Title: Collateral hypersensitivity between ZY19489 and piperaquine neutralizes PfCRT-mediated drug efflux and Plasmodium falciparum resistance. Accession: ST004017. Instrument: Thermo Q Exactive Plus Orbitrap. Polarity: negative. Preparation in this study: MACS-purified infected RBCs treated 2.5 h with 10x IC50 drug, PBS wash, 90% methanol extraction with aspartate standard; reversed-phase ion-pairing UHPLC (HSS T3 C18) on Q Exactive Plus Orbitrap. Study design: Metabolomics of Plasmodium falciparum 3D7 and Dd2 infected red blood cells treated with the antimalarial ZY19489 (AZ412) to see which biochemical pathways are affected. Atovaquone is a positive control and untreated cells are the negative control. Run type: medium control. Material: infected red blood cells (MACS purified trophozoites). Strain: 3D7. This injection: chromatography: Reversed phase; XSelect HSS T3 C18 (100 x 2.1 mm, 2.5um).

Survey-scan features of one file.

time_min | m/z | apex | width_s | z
20.38 | 410.377 | 6.1e4 | 5 | -
20.38 | 406.262 | 5.9e4 | 6 | -
20.38 | 300.238 | 5.9e4 | 5 | -
20.39 | 334.240 | 4.0e5 | 7 | 1
20.39 | 417.254 | 1.6e5 | 9 | -
20.39 | 305.177 | 1.4e5 | 5 | -
20.39 | 341.282 | 1.3e5 | 9 | -
20.39 | 416.278 | 1.2e5 | 6 | -
20.39 | 461.305 | 1.1e5 | 18 | -
20.39 | 630.562 | 8.9e4 | 8 | -
20.39 | 347.272 | 8.3e4 | 8 | -
20.39 | 484.450 | 6.9e4 | 7 | -
20.39 | 485.234 | 6.8e4 | 5 | -
20.39 | 418.294 | 6.3e4 | 5 | -
20.39 | 382.281 | 5.5e4 | 6 | -
20.40 | 443.387 | 1.8e5 | 11 | 1
20.40 | 384.233 | 1.3e5 | 9 | -
20.40 | 444.310 | 1.0e5 | 13 | -
20.40 | 420.265 | 9.7e4 | 9 | -
20.40 | 277.182 | 6.0e4 | 6 | -
20.40 | 381.241 | 5.7e4 | 8 | -
20.41 | 379.293 | 7.5e4 | 8 | -
20.41 | 396.325 | 5.5e4 | 6 | -
20.42 | 371.293 | 4.9e5 | 12 | 1
20.42 | 398.256 | 1.6e5 | 10 | -
20.42 | 416.303 | 1.2e5 | 8 | -
20.42 | 410.304 | 7.7e4 | 13 | -
20.43 | 267.209 | 2.4e5 | 8 | -
20.43 | 307.160 | 1.2e5 | 5 | -
20.44 | 568.508 | 3.6e5 | 11 | 1
20.44 | 346.261 | 2.7e5 | 6 | 1
20.44 | 377.295 | 2.5e5 | 9 | 1
20.44 | 417.290 | 1.0e5 | 11 | -
20.45 | 318.185 | 3.0e5 | 5 | 1
20.45 | 354.286 | 1.7e5 | 10 | -
20.45 | 389.292 | 1.5e5 | 9 | -
20.45 | 336.303 | 9.8e4 | 6 | -
20.45 | 370.273 | 7.9e4 | 5 | -
20.45 | 408.260 | 5.5e4 | 4 | -
20.46 | 354.266 | 4.9e5 | 6 | 1
20.46 | 262.182 | 3.1e5 | 5 | 1
20.46 | 466.367 | 2.3e5 | 5 | 1
20.46 | 451.356 | 1.5e5 | 8 | 1
20.47 | 479.314 | 3.5e5 | 6 | 1
20.47 | 333.233 | 3.0e5 | 5 | -
20.47 | 424.345 | 2.5e5 | 6 | 1
20.47 | 392.246 | 2.3e5 | 6 | 1
20.47 | 335.230 | 1.0e5 | 5 | -
20.47 | 417.298 | 8.9e4 | 12 | -
20.47 | 297.256 | 8.7e4 | 5 | -
20.47 | 368.201 | 8.2e4 | 9 | -
20.47 | 458.270 | 7.0e4 | 14 | -
20.47 | 486.429 | 6.8e4 | 8 | -
20.47 | 457.267 | 6.3e4 | 22 | -
20.48 | 339.267 | 5.2e5 | 5 | 1
20.48 | 431.342 | 5.0e5 | 12 | 1
20.48 | 269.213 | 3.1e5 | 6 | 1
20.48 | 441.291 | 1.6e5 | 11 | -
20.48 | 445.322 | 1.5e5 | 6 | -
20.48 | 411.324 | 1.4e5 | 23 | -
20.48 | 400.272 | 5.8e4 | 59 | -
20.48 | 413.376 | 5.7e4 | 9 | -
20.48 | 386.276 | 5.6e4 | 5 | -
20.49 | 465.299 | 3.3e5 | 5 | 1
20.49 | 297.154 | 2.4e5 | 8 | 1
20.49 | 385.345 | 1.6e5 | 9 | -
20.49 | 298.240 | 1.4e5 | 7 | -
20.49 | 441.254 | 1.3e5 | 7 | -
20.49 | 364.262 | 7.1e4 | 6 | -
20.49 | 508.414 | 7.0e4 | 6 | -
20.51 | 437.340 | 2.5e5 | 11 | 1
20.51 | 410.377 | 6.6e4 | 4 | -
20.51 | 323.272 | 6.1e4 | 12 | -
20.51 | 555.496 | 5.9e4 | 13 | -
20.52 | 405.315 | 2.2e5 | 7 | 1
20.52 | 384.277 | 1.2e5 | 13 | -
20.52 | 491.351 | 1.1e5 | 33 | -
20.52 | 372.277 | 1.0e5 | 14 | -
20.52 | 374.235 | 1.0e5 | 5 | -
20.52 | 333.228 | 7.7e4 | 8 | -
20.52 | 380.294 | 7.6e4 | 6 | -
20.52 | 457.330 | 6.4e4 | 67 | -
20.52 | 454.356 | 5.9e4 | 14 | -
20.52 | 391.239 | 5.6e4 | 7 | -
20.53 | 404.282 | 3.2e5 | 5 | 1
20.53 | 526.461 | 3.0e5 | 21 | 1
20.53 | 254.250 | 1.8e5 | 5 | -
20.53 | 362.235 | 1.4e5 | 7 | -
20.53 | 494.398 | 1.2e5 | 8 | 1
20.53 | 379.275 | 1.2e5 | 6 | -
20.53 | 449.341 | 9.6e4 | 21 | -
20.53 | 463.303 | 9.3e4 | 5 | -
20.53 | 424.393 | 8.9e4 | 10 | -
20.53 | 442.294 | 6.7e4 | 11 | -
20.53 | 410.366 | 6.4e4 | 10 | -
20.54 | 440.259 | 3.7e5 | 5 | 1
20.54 | 554.529 | 1.7e5 | 7 | 1
20.54 | 393.255 | 1.5e5 | 6 | -
20.54 | 414.335 | 8.7e4 | 5 | -
20.54 | 390.291 | 6.3e4 | 4 | -
20.54 | 478.339 | 5.5e4 | 4 | -
20.55 | 368.246 | 3.0e5 | 7 | 1
20.55 | 524.381 | 1.2e5 | 5 | -
20.55 | 559.354 | 8.7e4 | 5 | -
20.55 | 502.416 | 7.9e4 | 20 | -
20.55 | 254.177 | 6.7e4 | 5 | -
20.55 | 355.298 | 5.2e5 | 7 | 1
20.55 | 313.182 | 2.7e5 | 5 | 1
20.55 | 316.170 | 2.0e5 | 5 | -
20.55 | 441.371 | 1.7e5 | 8 | 1
20.55 | 554.492 | 1.5e5 | 17 | -
20.55 | 404.223 | 1.2e5 | 6 | -
20.55 | 250.182 | 1.1e5 | 16 | -
20.55 | 467.314 | 1.0e5 | 65 | -
20.55 | 537.393 | 9.3e4 | 7 | -
20.55 | 362.272 | 6.2e4 | 4 | -
20.55 | 410.293 | 5.8e4 | 54 | -
20.56 | 393.350 | 5.1e5 | 5 | 1
20.56 | 407.293 | 2.2e5 | 11 | 1
20.56 | 423.288 | 1.7e5 | 15 | -
20.56 | 378.230 | 1.3e5 | 9 | -
20.56 | 326.199 | 1.2e5 | 5 | -
20.56 | 475.320 | 7.9e4 | 23 | -
20.56 | 318.167 | 6.4e4 | 5 | -
20.56 | 513.348 | 6.2e4 | 5 | -
20.56 | 427.239 | 6.1e4 | 5 | -
20.56 | 322.204 | 6.0e4 | 8 | -
20.57 | 397.309 | 5.5e5 | 7 | 1
20.57 | 335.212 | 4.0e5 | 11 | 1
20.57 | 373.264 | 2.9e5 | 7 | 1
20.57 | 433.309 | 2.0e5 | 7 | 1
20.57 | 371.329 | 2.0e5 | 6 | 1
20.57 | 469.286 | 1.1e5 | 7 | -
20.57 | 420.278 | 9.9e4 | 24 | -
20.57 | 443.270 | 9.6e4 | 17 | -
20.57 | 437.376 | 7.3e4 | 6 | -
20.57 | 417.327 | 7.2e4 | 7 | -
20.57 | 345.241 | 7.0e4 | 17 | -
20.57 | 406.286 | 6.2e4 | 6 | -
20.58 | 359.257 | 6.0e5 | 6 | 1
20.58 | 414.299 | 4.1e5 | 6 | 1
20.58 | 401.259 | 3.6e5 | 11 | 1
20.58 | 493.330 | 1.1e5 | 19 | -
20.58 | 374.248 | 9.9e4 | 8 | -
20.58 | 399.244 | 9.7e4 | 9 | -
20.58 | 460.333 | 6.2e4 | 10 | -
20.59 | 365.282 | 5.2e5 | 7 | 1
20.59 | 446.276 | 1.8e5 | 5 | -
20.59 | 398.293 | 1.5e5 | 18 | -
20.59 | 320.201 | 1.5e5 | 5 | -
20.59 | 389.283 | 1.4e5 | 9 | -
20.59 | 305.177 | 1.0e5 | 5 | -
20.59 | 445.279 | 7.7e4 | 4 | -
20.59 | 477.372 | 6.7e4 | 7 | -
20.59 | 285.227 | 6.3e4 | 6 | -
20.59 | 339.303 | 5.6e4 | 10 | -
20.60 | 439.275 | 2.7e5 | 6 | 1
20.60 | 372.241 | 1.0e5 | 12 | -
20.60 | 447.325 | 8.6e4 | 8 | -
20.60 | 535.377 | 6.1e4 | 32 | -
20.61 | 463.320 | 4.8e5 | 6 | 1
20.61 | 391.311 | 6.8e4 | 7 | -
20.61 | 399.361 | 6.0e4 | 8 | -
20.62 | 271.229 | 1.9e5 | 8 | 1
20.62 | 366.267 | 1.5e5 | 14 | -
20.62 | 429.371 | 1.3e5 | 8 | -
20.63 | 481.403 | 4.8e5 | 18 | 1
20.63 | 298.203 | 4.8e5 | 6 | 1
20.63 | 265.229 | 8.3e4 | 7 | -
20.63 | 456.302 | 5.6e4 | 15 | -
20.64 | 346.261 | 4.6e5 | 5 | 1
20.64 | 477.335 | 2.3e5 | 7 | 1
20.64 | 453.291 | 1.5e5 | 7 | 1
20.64 | 256.193 | 1.3e5 | 5 | -
20.64 | 507.346 | 6.1e4 | 63 | -
20.64 | 468.346 | 6.0e4 | 42 | -
20.65 | 433.249 | 1.8e5 | 5 | -
20.65 | 402.287 | 7.5e4 | 11 | -
20.66 | 353.319 | 2.3e5 | 7 | 1
20.66 | 349.228 | 9.3e4 | 7 | -
20.66 | 454.331 | 8.4e4 | 9 | -
20.66 | 433.322 | 5.9e4 | 13 | -
20.67 | 429.327 | 3.1e5 | 6 | -
20.67 | 322.240 | 2.1e5 | 10 | 1
20.67 | 399.305 | 1.4e5 | 9 | -
20.67 | 428.259 | 1.3e5 | 5 | 1
20.67 | 471.265 | 1.0e5 | 13 | -
20.67 | 431.324 | 9.9e4 | 6 | -
20.67 | 437.281 | 6.9e4 | 4 | -
20.68 | 498.429 | 2.7e5 | 21 | 1
20.68 | 455.270 | 1.8e5 | 26 | 1
20.68 | 420.361 | 1.4e5 | 6 | -
20.68 | 390.340 | 9.3e4 | 5 | -
20.68 | 443.314 | 9.1e4 | 55 | -
20.68 | 532.390 | 8.4e4 | 9 | -
20.68 | 452.304 | 8.0e4 | 6 | -
20.68 | 556.435 | 7.1e4 | 15 | -
20.68 | 261.198 | 6.7e4 | 4 | -
20.68 | 332.261 | 6.7e4 | 4 | -
20.68 | 559.354 | 6.6e4 | 5 | -
